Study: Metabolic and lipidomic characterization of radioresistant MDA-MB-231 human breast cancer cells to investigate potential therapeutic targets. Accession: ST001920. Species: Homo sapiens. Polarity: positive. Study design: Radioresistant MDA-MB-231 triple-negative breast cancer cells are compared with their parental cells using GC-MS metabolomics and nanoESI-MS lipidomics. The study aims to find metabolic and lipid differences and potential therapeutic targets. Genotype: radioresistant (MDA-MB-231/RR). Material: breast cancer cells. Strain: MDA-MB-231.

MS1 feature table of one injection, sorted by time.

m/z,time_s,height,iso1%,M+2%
684.1,31,2.6e4,-,-
564.3,31,2.4e4,-,-
831.2,31,2.4e4,-,-
817.6,31,2.4e4,-,-
643.3,31,2.2e4,-,-
772.7,31,2.2e4,-,-
592.1,31,2.1e4,-,-
825.8,31,2.1e4,-,-
484.9,31,2.0e4,-,-
608.9,31,4.0e4,-,-
798.6,31,2.8e4,-,-
532.3,31,2.8e4,-,-
719.6,31,2.1e4,-,-
703.5,31,2.9e4,-,-
607.1,31,2.3e4,-,-
504.6,31,2.2e4,-,-
1069.7,31,2.0e4,-,-
833.1,31,3.2e4,-,-
706.5,31,2.7e4,-,-
718.5,31,2.7e4,-,-
815.9,31,2.4e4,-,-
533.1,31,2.2e4,-,-
1035.1,31,2.9e4,-,-
1039.3,31,2.9e4,-,-
812.3,31,2.0e4,-,-
812.0,31,2.0e4,-,-
685.5,31,2.2e4,-,-
734.5,32,3.7e4,71,-
746.5,32,3.2e4,71,-
579.4,32,2.5e4,-,-
1168.5,32,2.1e4,61,-
608.5,32,3.8e4,-,-
1042.4,32,2.4e4,72,-
563.2,32,4.2e4,-,-
611.1,32,3.8e4,-,-
814.5,32,2.7e4,-,-
817.6,32,2.3e4,-,-
748.4,32,2.3e4,-,-
987.3,32,2.0e4,-,-
609.7,32,3.8e4,-,-
1036.8,32,3.3e4,-,-
832.0,32,3.1e4,-,-
1034.8,32,3.0e4,-,-
688.0,32,2.0e4,-,-
782.6,32,4.0e4,-,-
820.7,32,3.4e4,-,-
777.4,32,2.4e4,-,-
824.9,32,2.1e4,-,-
1055.9,32,2.0e4,62,-
622.7,32,2.0e4,-,-
800.1,32,3.7e4,-,-
508.6,32,3.5e4,-,-
578.2,32,3.0e4,-,-
1035.3,32,2.9e4,-,-
796.8,32,2.8e4,-,-
617.0,32,2.5e4,-,-
776.5,32,2.2e4,-,-
795.6,32,2.0e4,-,-
1007.0,32,2.0e4,-,-
762.5,32,4.1e4,-,-
747.3,32,4.1e4,-,-
733.6,32,4.0e4,-,-
816.2,32,3.0e4,-,-
579.5,32,2.4e4,61,-
730.5,32,2.2e4,-,-
580.1,32,2.1e4,-,-
822.5,32,2.7e4,75,-
823.0,32,2.5e4,80,-
772.9,32,2.5e4,-,-
607.3,32,2.2e4,-,-
522.4,32,2.2e4,-,-
796.5,32,2.2e4,-,-
835.3,32,2.0e4,-,-
774.7,32,3.4e4,-,-
720.6,32,3.4e4,-,-
586.3,32,3.0e4,-,-
808.5,32,2.8e4,-,-
616.3,32,2.3e4,-,-
1034.3,32,2.2e4,-,-
627.8,32,2.0e4,-,-
826.1,32,2.0e4,-,-
985.6,33,4.0e4,-,-
585.4,33,3.8e4,-,-
813.6,33,2.1e4,-,-
586.2,33,3.2e4,-,-
748.5,33,2.5e4,-,-
1037.3,33,2.2e4,92,-
759.8,33,4.0e4,-,-
1037.3,33,2.5e4,-,-
626.4,33,2.2e4,-,-
622.8,33,2.1e4,-,-
616.9,33,2.1e4,-,-
806.4,33,2.5e4,-,-
1040.2,33,2.2e4,81,-
676.1,33,2.1e4,-,-
1039.7,33,2.1e4,-,-
1069.3,33,1.9e4,78,-
985.4,33,4.1e4,-,-
734.5,33,4.1e4,-,-
790.5,33,2.7e4,-,-
596.1,33,2.6e4,-,-
780.5,33,2.1e4,-,-
831.0,33,2.1e4,-,-
480.6,33,2.0e4,-,-
592.0,33,2.0e4,-,-
680.1,33,1.9e4,-,-
816.8,33,3.9e4,-,-
625.1,33,2.7e4,-,-
585.8,33,2.4e4,-,-
639.8,33,2.0e4,-,-
1035.2,33,3.2e4,-,-
596.0,33,2.6e4,-,-
734.8,33,2.6e4,-,-
564.1,33,2.5e4,-,-
1034.8,33,2.0e4,-,-
772.7,33,2.0e4,-,-
759.1,33,3.8e4,-,-
806.5,33,2.2e4,78,-
504.6,33,1.9e4,-,-
805.1,34,4.0e4,-,-
759.0,34,3.7e4,-,-
811.5,34,2.9e4,69,-
805.5,34,2.6e4,-,-
815.0,34,2.5e4,-,-
614.8,34,2.8e4,-,-
531.9,34,2.5e4,-,-
797.4,34,2.5e4,-,-
627.4,34,2.2e4,-,-
1035.8,34,2.8e4,-,-
896.9,34,2.8e4,69,-
832.4,34,2.8e4,-,-
631.1,34,2.3e4,-,-
784.3,34,3.2e4,-,-
810.5,34,2.9e4,-,-
577.8,34,2.8e4,-,-
795.8,34,2.7e4,-,-
670.8,34,2.6e4,-,-
797.0,34,2.5e4,-,-
1037.5,34,2.4e4,-,-
599.0,34,2.2e4,-,-
897.4,34,2.1e4,84,-
1014.3,34,3.9e4,-,-
563.4,34,3.7e4,-,-
777.3,34,2.5e4,-,-
578.2,34,3.8e4,-,-
834.4,34,3.2e4,-,-
747.5,34,2.9e4,-,-
704.4,34,2.5e4,-,-
600.4,34,2.4e4,-,-
897.1,34,2.4e4,-,-
1033.5,34,2.0e4,-,-
828.8,34,1.9e4,-,-
1036.7,34,4.2e4,-,-
821.3,34,3.0e4,-,-
706.5,34,2.8e4,-,-
537.0,34,2.0e4,-,-
799.4,35,3.3e4,-,-
832.6,35,2.8e4,-,-
821.0,35,2.8e4,-,-
721.5,35,2.5e4,52,-
1168.3,35,2.4e4,-,-
1008.6,35,2.3e4,-,-
578.6,35,4.2e4,-,-
584.7,35,3.7e4,-,-
734.5,35,3.7e4,-,-
799.8,35,3.1e4,-,-
804.9,35,2.9e4,69,-
796.1,35,2.7e4,-,-
795.8,35,2.5e4,-,-
773.9,35,2.4e4,-,-
583.1,35,2.3e4,-,-
484.8,35,2.1e4,-,-
598.5,35,2.0e4,-,-
563.2,35,3.9e4,-,-
592.9,35,3.5e4,-,-
782.5,35,3.2e4,-,-
792.3,35,2.6e4,63,-
703.7,35,2.3e4,-,-
522.6,35,2.2e4,-,-
599.2,35,2.1e4,-,-
639.2,35,2.0e4,-,-
835.2,35,2.0e4,-,-
718.3,35,2.7e4,-,-
685.0,35,2.5e4,-,-
1038.3,35,2.5e4,95,-
615.1,35,2.4e4,-,-
1054.7,35,2.2e4,-,-
1033.8,35,2.1e4,-,-
706.5,35,2.0e4,-,-
804.8,35,4.0e4,50,-
759.8,35,3.6e4,-,-
833.4,35,2.7e4,-,-
824.8,35,2.7e4,58,-
592.1,35,2.4e4,-,-
824.6,35,2.4e4,66,-
579.7,35,2.3e4,-,-
831.0,35,2.1e4,-,-
896.4,35,3.9e4,-,-
986.4,35,2.9e4,-,-
1014.7,35,2.6e4,-,-
826.8,35,2.2e4,-,-
808.6,35,4.0e4,-,-
595.1,35,3.7e4,-,-
592.8,35,3.6e4,-,-
576.4,35,2.7e4,-,-
577.2,35,2.7e4,-,-
776.2,35,2.5e4,-,-
685.1,35,2.4e4,-,-
641.0,35,2.4e4,-,-
769.4,35,2.2e4,-,-
843.2,35,2.2e4,82,-
836.4,35,2.1e4,-,-
1042.4,35,2.0e4,-,-
790.3,35,2.7e4,-,-
532.0,35,2.6e4,-,-
792.7,35,2.3e4,-,-
1169.3,35,2.1e4,-,-
817.0,36,3.6e4,-,-
1007.4,36,2.0e4,95,-
537.2,36,2.5e4,-,-
784.6,36,4.1e4,-,-
782.5,36,3.9e4,-,-
593.1,36,3.4e4,-,-
816.5,36,3.2e4,-,-
613.0,36,2.8e4,-,-
522.9,36,2.6e4,-,-
576.1,36,2.2e4,-,-
706.1,36,2.1e4,-,-
781.5,36,2.0e4,-,-
596.9,36,2.0e4,-,-
1041.5,36,2.0e4,-,-
810.3,36,2.4e4,-,-
522.6,36,2.0e4,-,-
617.1,36,2.0e4,-,-
609.4,36,3.5e4,-,-
1034.2,36,3.4e4,-,-
815.5,36,2.9e4,-,-
826.9,36,2.4e4,84,-
744.5,36,2.2e4,57,-
704.8,36,2.0e4,-,-
1054.5,36,2.0e4,60,-
746.6,36,3.7e4,-,-
768.5,36,3.2e4,-,-
833.1,36,3.1e4,-,-
797.6,36,2.4e4,-,-
632.9,36,2.1e4,-,-
685.9,36,2.1e4,-,-
612.2,36,2.6e4,-,-
830.2,36,2.1e4,-,-
1072.4,36,2.1e4,-,-
806.7,36,2.0e4,-,-
758.1,37,3.6e4,-,-
684.1,37,2.6e4,-,-
584.4,37,2.3e4,-,-
676.2,37,2.1e4,-,-
1033.2,37,2.1e4,-,-
985.1,37,3.0e4,-,-
1038.7,37,2.4e4,-,-
1033.3,37,2.2e4,-,-
641.2,37,2.1e4,-,-
823.0,37,2.8e4,-,-
733.3,37,2.7e4,-,-
806.4,37,2.6e4,-,-
686.5,37,2.6e4,-,-
744.4,37,2.4e4,-,-
766.3,37,2.2e4,56,-
718.5,37,2.2e4,-,-
504.6,37,2.0e4,-,-
773.3,37,2.0e4,-,-
1009.9,37,3.7e4,-,-
508.6,37,3.0e4,-,-
757.8,37,2.8e4,-,-
1036.2,37,2.8e4,-,-
703.5,37,2.8e4,-,-
598.8,37,2.3e4,-,-
780.3,37,2.9e4,-,-
811.7,37,2.7e4,-,-
831.7,37,2.5e4,-,-
810.6,37,2.4e4,-,-
721.4,37,2.2e4,-,-
834.5,37,2.4e4,-,-
1015.3,37,2.0e4,-,-
822.2,37,2.8e4,-,-
747.6,37,2.4e4,-,-
794.3,37,2.4e4,-,-
583.1,37,2.4e4,-,-
627.4,37,2.2e4,-,-
625.6,37,2.2e4,-,-
670.4,37,2.1e4,-,-
706.6,37,2.0e4,-,-
814.5,37,2.5e4,-,-
1041.2,37,2.3e4,-,-
813.4,37,2.3e4,-,-
622.5,37,2.0e4,-,-
730.5,37,2.0e4,-,-
1034.3,38,2.5e4,-,-
784.0,38,2.4e4,-,-
780.6,38,2.4e4,-,-
776.9,38,2.2e4,-,-
783.0,38,2.1e4,-,-
911.1,38,1.9e4,-,-
895.8,38,4.2e4,-,-
532.1,38,3.2e4,-,-
599.2,38,2.9e4,54,-
812.1,38,2.4e4,-,-
812.6,38,2.0e4,-,-
537.3,38,2.0e4,-,-
794.8,38,1.9e4,-,-
1014.6,38,3.2e4,-,-
586.1,38,3.1e4,52,-
576.5,38,3.0e4,-,-
703.4,38,2.8e4,-,-
687.3,38,2.7e4,70,-
825.5,38,2.2e4,-,-
704.5,38,2.2e4,-,-
537.0,38,2.0e4,-,-
642.3,38,2.5e4,-,-
1042.1,38,2.0e4,-,-
1035.7,38,3.7e4,-,-
794.4,38,2.5e4,-,-
826.1,38,2.1e4,-,-
830.9,38,2.1e4,-,-
685.0,38,2.1e4,-,-
987.4,38,2.0e4,-,-
790.7,38,2.0e4,-,-
816.7,38,3.4e4,-,-
597.0,38,2.4e4,-,-
833.8,38,2.3e4,-,-
579.9,38,2.1e4,-,-
630.9,38,2.0e4,-,-
585.7,38,3.0e4,-,-
782.7,38,2.7e4,-,-
909.0,38,2.3e4,-,-
485.2,38,2.2e4,-,-
671.1,38,2.0e4,-,-
630.9,38,2.0e4,-,-
746.2,38,2.5e4,-,-
777.0,38,2.4e4,-,-
504.6,38,2.2e4,-,-
1039.2,39,2.4e4,-,-
658.6,39,2.4e4,-,-
783.1,39,2.3e4,-,-
1029.2,39,2.3e4,-,-
808.6,39,3.3e4,64,-
615.1,39,2.7e4,60,-
774.5,39,2.5e4,-,-
805.6,39,2.1e4,-,-
611.1,39,4.2e4,-,-
611.7,39,3.6e4,-,-
734.7,39,3.0e4,-,-
608.6,39,3.0e4,-,-
809.5,39,2.8e4,-,-
582.9,39,2.6e4,-,-
746.8,39,2.6e4,-,-
623.3,39,2.3e4,-,-
840.9,39,2.0e4,-,-
643.0,39,2.0e4,-,-
792.4,39,2.0e4,-,-
586.1,39,3.4e4,-,-
592.3,39,2.8e4,-,-
832.4,39,2.7e4,-,-
791.1,39,2.5e4,-,-
783.5,39,2.4e4,-,-
720.9,39,2.3e4,58,-
522.6,39,2.2e4,-,-
816.0,39,3.2e4,-,-
596.0,39,2.9e4,-,-
834.2,39,2.8e4,-,-
895.7,39,3.6e4,-,-
576.8,39,2.9e4,-,-
590.6,39,2.3e4,-,-
1034.5,39,2.2e4,-,-
623.2,39,2.1e4,-,-
598.6,39,2.1e4,-,-
717.4,39,2.0e4,-,-
610.2,39,3.7e4,-,-
784.3,39,3.0e4,-,-
626.8,39,2.5e4,-,-
1040.2,39,2.3e4,-,-
766.3,39,2.0e4,-,-
622.6,39,2.0e4,-,-
594.7,39,3.7e4,-,-
768.4,39,3.0e4,-,-
703.1,39,3.0e4,-,-
614.9,39,2.6e4,-,-
606.7,39,2.4e4,-,-
792.1,39,2.3e4,-,-
772.7,39,2.2e4,-,-
606.3,39,2.0e4,-,-
780.6,39,2.0e4,69,-
781.2,39,2.0e4,-,-
733.6,40,3.9e4,-,-
775.2,40,3.0e4,78,-
576.9,40,2.7e4,-,-
721.3,40,2.8e4,-,-
720.1,40,2.8e4,-,-
1155.7,40,2.0e4,-,-
687.9,40,2.4e4,-,-
613.1,40,2.4e4,-,-
639.0,40,2.2e4,-,-
